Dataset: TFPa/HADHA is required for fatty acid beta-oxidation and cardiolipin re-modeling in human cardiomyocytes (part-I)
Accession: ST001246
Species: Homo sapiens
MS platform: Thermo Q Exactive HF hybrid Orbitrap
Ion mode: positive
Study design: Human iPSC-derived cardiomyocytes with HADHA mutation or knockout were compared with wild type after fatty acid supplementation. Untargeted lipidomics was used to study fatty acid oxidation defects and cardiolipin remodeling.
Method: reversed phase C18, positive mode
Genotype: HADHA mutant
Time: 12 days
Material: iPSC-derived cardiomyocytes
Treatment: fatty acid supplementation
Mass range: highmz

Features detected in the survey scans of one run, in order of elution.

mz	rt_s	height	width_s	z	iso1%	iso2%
1489.139	352	3.2e5	3	1	47	-
1589.145	352	2.5e5	2	-	-	-
1254.069	352	2.4e5	2	1	80	-
1636.145	352	2.0e5	6	1	93	-
1836.860	352	1.8e5	2	1	93	-
1449.045	352	1.7e5	2	1	77	-
1276.053	352	1.7e5	2	1	83	-
1345.832	352	1.5e5	3	1	98	-
1468.077	352	1.2e5	4	1	115	-
1857.856	352	1.2e5	3	-	-	-
1849.870	352	1.2e5	2	2	156	-
1835.341	352	1.2e5	2	-	-	-
1847.357	352	1.2e5	2	-	-	-
1886.369	352	1.1e5	3	-	-	-
1966.374	352	1.1e5	5	-	-	-
1906.883	352	1.1e5	3	-	-	-
1895.879	352	1.1e5	3	-	-	-
1498.593	352	1.1e5	2	1	61	-
1917.886	352	1.0e5	4	1	83	102
1897.386	352	1.0e5	2	1	78	-
1894.374	352	9.9e4	4	-	-	-
1517.072	352	9.8e4	2	-	-	-
1869.370	352	9.7e4	2	2	127	-
1485.582	352	9.1e4	2	-	-	-
1915.873	352	8.0e4	2	-	-	-
1903.877	352	7.9e4	3	-	-	-
1507.604	352	6.8e4	2	-	-	-
1605.169	352	6.5e4	4	-	-	-
1632.197	352	3.8e5	2	1	82	86
1837.358	352	1.5e5	2	-	-	-
1857.363	352	1.4e5	2	1	87	78
1803.344	352	1.2e5	2	-	-	-
1859.861	352	1.2e5	2	-	-	-
1872.872	352	1.2e5	3	1	118	-
1861.865	352	1.2e5	3	2	120	-
1849.359	352	1.1e5	2	1	160	108
1828.359	352	1.1e5	2	-	-	-
1451.572	352	1.1e5	2	-	-	-
1377.030	352	1.0e5	3	-	-	-
1881.879	352	9.7e4	2	2	124	-
1905.385	352	9.5e4	8	-	-	-
1630.171	352	7.9e4	5	-	-	-
1885.367	352	7.8e4	4	2	137	-
1889.375	352	6.4e4	2	-	-	-
1921.384	352	6.3e4	2	-	-	-
1907.376	352	6.1e4	2	-	-	-
1825.356	353	1.6e5	2	-	-	-
1816.353	353	1.5e5	2	2	136	-
1586.253	353	1.3e5	3	-	-	-
1323.850	353	1.3e5	2	-	-	-
1825.860	353	1.1e5	2	-	-	-
1874.370	353	1.0e5	2	-	-	-
1791.348	353	9.5e4	2	2	140	-
1582.181	353	5.5e5	4	1	92	-
1606.182	353	2.5e5	4	1	74	-
1434.097	353	2.2e5	5	1	68	93
1442.094	353	2.2e5	3	1	92	66
1416.009	353	1.6e5	6	-	-	-
1460.123	353	1.5e5	5	-	-	-
1877.875	353	1.2e5	4	2	146	-
1379.868	353	1.1e5	4	-	-	-
1886.869	353	1.1e5	3	2	122	-
1830.377	353	8.1e4	2	-	-	-
1912.887	353	6.8e4	3	2	183	-
1841.364	354	2.5e5	3	2	146	-
1875.368	354	2.0e5	3	-	-	-
1920.391	354	8.7e4	5	-	-	-
1597.257	354	6.2e5	4	1	100	43
1901.385	354	2.2e5	3	2	120	-
1865.881	354	1.9e5	4	2	244	-
1518.264	354	1.7e5	3	1	111	51
1876.875	354	1.6e5	5	2	146	-
1578.205	354	1.3e5	3	-	-	-
1911.892	354	1.2e5	2	2	225	-
1493.107	355	6.7e5	5	-	-	-
1571.245	355	6.1e5	4	1	88	-
1624.225	355	4.1e5	4	1	134	-
1454.305	355	3.9e5	3	1	112	-
1879.884	355	3.8e5	5	-	-	-
1543.094	355	3.4e5	3	-	-	-
1880.373	355	3.4e5	3	1	94	-
1902.878	355	3.0e5	3	-	-	-
1515.589	355	2.4e5	3	1	36	-
1468.120	355	2.0e5	2	-	-	-
1854.354	355	1.9e5	3	1	88	-
1854.866	355	1.8e5	4	1	132	-
1239.825	355	6.3e4	4	-	-	-
1521.112	355	4.4e5	6	-	-	-
1504.396	355	4.1e5	2	1	101	-
1377.856	355	3.6e5	5	1	75	-
1890.881	355	3.6e5	4	2	114	-
1884.382	355	2.2e5	8	-	-	-
1266.844	355	2.0e5	3	-	-	-
1331.860	355	1.1e5	4	-	-	-
1351.843	355	9.9e4	5	-	-	-
1598.146	355	8.1e4	3	-	-	-
1900.387	356	2.3e5	3	-	-	-
1495.120	356	2.2e5	3	-	-	-
1888.871	356	1.0e5	5	-	-	-
1880.878	356	2.2e5	4	-	-	-
1514.373	357	6.4e5	3	1	86	-
1487.185	357	4.5e5	4	1	104	-
1329.864	357	3.7e5	5	1	103	-
1620.153	357	2.2e5	2	1	94	68
1904.883	357	1.9e5	3	2	178	-
1868.872	357	1.4e5	5	-	-	-
1918.393	357	1.4e5	4	-	-	-
1908.888	357	1.4e5	5	2	173	-
1535.209	357	6.7e5	2	-	-	-
1515.259	357	4.8e5	2	-	-	-
1502.085	357	4.3e5	4	1	111	-
1524.415	357	4.3e5	3	1	89	-
1895.896	357	2.8e5	1	1	103	110
1433.108	357	2.8e5	5	-	-	-
1896.396	357	2.5e5	4	2	115	-
1499.914	357	2.3e5	3	1	56	-
1884.897	357	2.3e5	3	-	-	-
1903.409	357	2.0e5	3	1	133	-
1900.911	357	2.0e5	2	-	-	-
1908.400	357	2.0e5	2	1	117	105
1927.441	358	2.6e5	3	-	-	-
1913.423	358	1.4e5	3	2	151	-
1530.641	358	1.1e5	2	-	-	-
1570.124	359	5.9e5	2	1	115	-
1494.169	359	4.5e5	4	-	-	-
1550.437	359	4.2e5	4	1	103	-
1488.108	359	2.6e5	4	1	83	-
1919.953	359	2.1e5	2	1	70	-
1934.945	359	2.1e5	4	-	-	-
1919.429	359	2.1e5	2	-	-	-
1924.927	359	2.0e5	3	1	120	97
1943.949	359	1.9e5	4	2	138	-
1916.423	359	1.7e5	3	-	-	-
1554.666	359	1.6e5	2	-	-	-
1937.958	359	1.6e5	4	-	-	-
1940.448	359	1.6e5	2	1	140	-
1561.675	359	1.6e5	3	-	-	-
1537.639	359	1.6e5	3	1	111	-
1543.668	359	1.5e5	2	-	-	-
1535.112	359	1.2e5	2	-	-	-
1589.148	359	3.4e5	2	-	-	-
1931.452	359	2.0e5	3	2	123	-
1953.456	359	1.6e5	6	1	134	-
1604.171	359	1.5e5	3	1	122	-
1563.660	359	1.3e5	3	-	-	-
1948.953	360	1.9e5	4	-	-	-
1585.694	360	4.1e5	2	1	77	-
1574.710	360	3.8e5	2	1	61	-
1966.969	360	3.2e5	6	-	-	-
1523.192	360	2.4e5	3	-	-	-
1590.689	360	2.3e5	5	1	148	-
1950.971	360	2.3e5	3	-	-	-
1945.956	360	1.9e5	6	-	-	-
1596.236	360	1.9e5	4	-	-	-
1959.472	360	1.6e5	5	1	104	-
1945.482	360	1.6e5	3	-	-	-
1934.469	360	1.6e5	3	-	-	-
1578.680	360	1.6e5	6	-	-	-
1215.925	360	1.3e5	2	2	188	-
1941.962	360	1.1e5	5	-	-	-
1536.223	360	1.0e5	6	-	-	-
1621.258	360	4.2e5	3	1	91	-
1580.673	360	3.7e5	3	-	-	-
1614.180	360	3.3e5	3	-	-	-
1568.682	360	3.3e5	3	1	108	-
1966.491	360	2.8e5	3	-	-	-
1984.500	360	2.1e5	3	-	-	-
1949.471	360	1.9e5	2	1	129	-
1946.460	360	1.9e5	4	-	-	-
1556.673	360	1.6e5	3	1	98	-
1234.382	360	1.1e5	3	-	-	-
1210.378	360	9.5e4	4	-	-	-
1565.155	361	4.6e5	5	-	-	-
1545.179	361	3.1e5	8	-	-	-
1596.710	361	2.0e5	2	1	81	-
1970.991	361	1.6e5	3	-	-	-
1208.390	361	9.7e4	4	-	-	-
1921.475	361	8.8e4	2	-	-	-
1993.009	361	6.4e5	2	1	84	35
1630.182	361	6.3e5	3	1	65	-
1992.505	361	5.5e5	3	1	103	55
1616.193	361	3.8e5	2	-	-	-
1629.161	361	3.5e5	3	-	-	-
1974.483	361	3.3e5	4	2	141	-
1610.729	361	2.9e5	3	-	-	-
1961.994	361	2.8e5	2	2	119	-
1981.514	361	2.8e5	3	2	165	-
1577.675	361	2.7e5	4	-	-	-
1951.494	361	2.5e5	3	1	85	-
1955.473	361	2.2e5	5	-	-	-
1972.485	361	2.1e5	4	2	132	-
1573.672	361	2.0e5	4	-	-	-
1955.967	361	1.9e5	5	1	115	-
1960.967	361	1.8e5	5	-	-	-
1632.672	361	1.4e5	3	-	-	-
1638.186	361	1.2e5	2	-	-	-
1509.139	361	1.1e5	3	-	-	-
1624.687	361	1.1e5	3	1	95	-
1602.695	362	6.7e5	4	1	88	55
1555.194	362	6.5e5	5	1	97	77
1576.532	362	4.9e5	4	1	97	45
1967.983	362	3.3e5	5	1	82	-
1984.986	362	3.0e5	3	1	98	80
1996.504	362	3.0e5	3	1	113	-
1581.679	362	2.9e5	5	1	90	-
1595.685	362	2.9e5	3	-	-	-
1974.002	362	2.8e5	3	1	166	106
1615.712	362	2.8e5	3	1	66	-
1592.692	362	2.6e5	5	-	-	-
1251.830	362	2.3e5	3	1	81	-
1217.413	362	2.2e5	3	2	111	-
1576.612	362	2.1e5	5	1	111	-
1970.509	362	2.1e5	2	-	-	-
1579.676	362	2.0e5	4	-	-	-
1613.700	362	2.0e5	4	1	78	-
1951.962	362	1.8e5	6	1	117	-
1463.098	362	1.7e5	4	-	-	-
1201.390	362	1.6e5	3	2	109	-
1619.693	362	6.9e4	3	-	-	-
1982.982	362	2.5e5	4	1	72	-
1612.720	362	1.9e5	3	-	-	-
1620.680	362	1.3e5	5	1	154	34
1572.144	363	3.4e5	5	-	-	-
1988.494	363	2.8e5	4	1	122	94
1985.478	363	2.7e5	3	1	129	-
1979.961	363	2.6e5	7	1	122	-
1997.975	363	2.5e5	3	-	-	-
1208.888	363	1.6e5	5	2	127	-
1967.462	363	2.9e5	3	1	70	-
1606.685	363	2.7e5	4	1	100	-
1979.487	363	2.7e5	4	-	-	-
1987.990	363	2.7e5	4	1	101	-
1589.690	363	2.5e5	4	-	-	-
1959.952	363	1.9e5	4	-	-	-
1954.943	363	1.7e5	4	-	-	-
1637.146	363	1.6e5	4	-	-	-
1622.154	363	1.4e5	6	1	93	-
1617.678	363	1.3e5	6	-	-	-
1605.670	363	1.1e5	5	-	-	-
1640.180	364	4.7e5	5	1	72	45
1594.665	364	2.6e5	4	-	-	-
1678.270	364	2.3e5	5	1	97	60
1353.858	364	2.1e5	4	1	96	52
1995.470	364	1.9e5	5	1	100	-
1977.483	364	1.9e5	5	2	135	-
1583.677	364	1.9e5	5	-	-	-
1569.661	364	1.7e5	2	-	-	-
1536.133	365	4.3e5	4	1	86	-
1971.955	365	3.0e5	4	-	-	-
1995.954	365	2.2e5	4	1	78	-
1504.155	365	1.8e5	4	1	96	-
1533.168	365	6.2e5	4	-	-	-
1634.215	365	5.9e5	6	1	71	-
1962.422	365	3.2e5	3	1	81	68
1975.933	365	2.9e5	3	1	89	-
1573.142	365	2.8e5	5	-	-	-
1983.947	365	2.8e5	4	-	-	-
1636.243	365	2.7e5	4	1	92	-
1982.439	365	2.4e5	4	-	-	-
1597.656	365	2.4e5	4	1	58	-
1970.438	365	2.4e5	2	2	126	-
1283.856	365	2.2e5	4	1	64	20
1986.938	365	2.2e5	4	1	85	-
1638.151	365	2.2e5	4	1	68	-
1953.932	365	2.1e5	4	-	-	-
1473.106	365	2.1e5	6	-	-	-
1660.231	365	2.0e5	3	1	90	-
1960.439	365	1.9e5	7	-	-	-
1994.433	365	1.9e5	2	2	126	-
1584.651	365	1.8e5	7	1	108	45
1956.440	365	1.5e5	2	1	152	-
1636.132	365	1.5e5	4	-	-	-
1989.940	365	1.5e5	2	1	96	-
1955.932	365	1.4e5	3	1	110	-
1581.648	365	1.4e5	3	1	82	-
1511.116	365	1.1e5	4	-	-	-
1608.651	365	9.4e4	3	1	98	-
1999.433	365	9.3e4	3	-	-	-
1565.145	366	4.4e5	12	-	-	-
1975.434	366	2.8e5	3	1	70	42
1962.934	366	2.1e5	4	2	122	-
1984.439	366	2.0e5	2	1	83	103
1954.426	366	1.8e5	3	-	-	-
1375.841	366	1.1e5	3	-	-	-
1596.645	366	1.1e5	5	-	-	-
1656.187	366	9.3e4	3	-	-	-
1446.061	366	7.1e4	5	-	-	-
1550.139	366	6.6e5	3	1	84	52
1546.120	366	3.3e5	7	-	-	-
1486.122	366	2.4e5	4	1	84	53
1960.916	366	2.3e5	3	-	-	-
1949.944	366	2.0e5	9	1	82	-
1950.422	366	1.9e5	4	1	80	55
1571.113	366	1.7e5	3	-	-	-
1579.626	366	1.2e5	2	-	-	-
1952.913	366	1.1e5	4	-	-	-
1939.405	366	1.1e5	2	1	92	-
1957.296	366	1.0e5	3	1	121	-
1600.636	366	1.0e5	3	1	115	-
1572.631	366	8.9e4	2	1	117	63
1305.837	366	4.9e4	3	1	100	-
1427.106	367	1.7e5	4	1	89	42
1948.917	367	1.7e5	5	-	-	-
1575.624	367	1.4e5	3	-	-	-
1495.080	367	1.1e5	5	-	-	-
1938.911	367	1.1e5	3	1	97	84
1614.265	367	1.1e5	3	-	-	-
1923.902	367	7.6e4	3	1	115	-
1927.401	367	7.0e4	3	2	120	-
1565.626	367	6.6e4	4	-	-	-
1567.625	367	6.6e4	3	1	94	-
1931.905	367	6.3e4	3	2	121	-
1554.621	367	5.8e4	6	1	91	-
1930.403	367	5.8e4	3	-	-	-
1972.409	367	1.1e5	2	-	-	-
1612.130	367	1.1e5	2	1	96	-
1550.617	367	1.0e5	3	1	66	45
1935.401	367	9.6e4	3	2	125	-
1913.893	367	8.2e4	3	1	77	-
1934.409	367	8.2e4	3	1	117	-
1395.869	367	8.0e4	3	1	71	-
1563.632	367	7.8e4	5	-	-	-
1922.386	367	7.3e4	4	1	133	-
1943.901	367	7.1e4	2	1	131	-
1548.603	367	5.4e4	2	-	-	-
1918.897	367	5.3e4	3	1	113	-
1547.628	367	5.0e4	2	-	-	-
1578.628	367	5.0e4	4	-	-	-
1911.396	367	4.9e4	2	-	-	-
1447.069	367	4.6e4	4	-	-	-
1537.610	367	4.5e4	2	1	97	-
1484.146	367	4.4e4	3	-	-	-
1557.616	367	4.2e4	4	1	125	-
1209.732	367	1.7e5	5	1	72	31
1596.131	367	1.1e5	3	-	-	-
1570.636	367	6.0e4	4	-	-	-
1534.082	368	1.5e5	2	1	95	-
1453.121	368	1.4e5	4	1	98	50
1256.003	368	1.3e5	2	1	64	37
1520.191	368	8.4e4	2	-	-	-
1933.895	368	7.6e4	3	-	-	-
1436.105	368	7.4e4	3	1	110	-
1930.423	368	6.4e4	1	-	-	-
1504.122	368	6.1e4	2	-	-	-
1556.063	368	6.1e4	2	-	-	-
1954.910	368	5.3e4	2	-	-	-
1908.892	368	5.1e4	2	-	-	-
1472.102	368	1.8e5	7	-	-	-
1448.104	368	1.3e5	4	-	-	-
1480.134	368	1.2e5	8	-	-	-
1561.101	368	1.1e5	2	-	-	-
1570.109	368	9.5e4	3	-	-	-
1638.277	368	7.9e4	2	1	65	-
1450.112	368	7.6e4	3	-	-	-
1554.199	368	6.8e4	2	-	-	-
1578.122	368	6.8e4	4	-	-	-
1899.891	368	5.4e4	2	-	-	-
1887.379	368	5.0e4	2	-	-	-
1536.614	368	4.7e4	3	-	-	-
1422.085	368	4.5e4	2	1	77	-
1462.082	369	4.0e5	3	1	87	44
1484.062	369	1.3e5	2	1	96	-
1917.402	369	4.7e4	2	-	-	-
1907.295	369	4.2e4	2	-	-	-
1376.141	369	3.2e5	3	1	76	40
1567.182	369	2.7e5	3	-	-	-
1402.159	369	2.3e5	3	1	89	44
1520.097	369	2.1e5	3	1	101	-
1386.160	369	7.1e4	2	1	89	-
1553.102	369	6.9e4	2	-	-	-
1350.119	369	5.6e4	2	1	70	-
1506.039	369	5.4e4	2	-	-	-
1282.017	369	4.9e4	2	1	93	-
1308.085	369	9.8e4	3	1	75	-
1286.098	369	9.2e4	3	1	109	48
1618.224	369	7.2e4	2	-	-	-
1411.166	369	6.0e4	3	1	112	73
1399.193	369	5.1e4	2	-	-	-
1384.138	369	4.3e4	2	-	-	-
1545.617	369	4.2e4	5	-	-	-
1511.073	370	9.8e4	1	-	-	-
1417.806	370	5.9e4	2	1	82	53
1410.162	370	6.7e4	3	-	-	-
1303.821	370	6.2e4	3	1	84	-
1488.099	371	4.5e5	3	1	87	-
1543.633	371	7.0e4	2	-	-	-
1546.112	371	4.4e5	3	-	-	-
1577.207	371	4.0e5	2	1	96	-
1592.187	371	3.5e5	6	-	-	-
1344.167	371	3.3e5	2	1	86	46
1375.821	371	3.3e5	5	1	77	41
1334.084	371	3.1e5	3	1	81	43
1545.107	371	2.1e5	7	-	-	-
1281.839	371	2.0e5	3	1	60	46
1599.174	371	1.8e5	4	1	82	-
1342.098	371	1.6e5	2	1	119	-
1554.119	371	1.4e5	3	1	86	-
1257.071	371	1.3e5	4	1	84	-
1471.079	371	8.2e4	1	-	-	-
1637.241	371	7.6e4	2	-	-	-
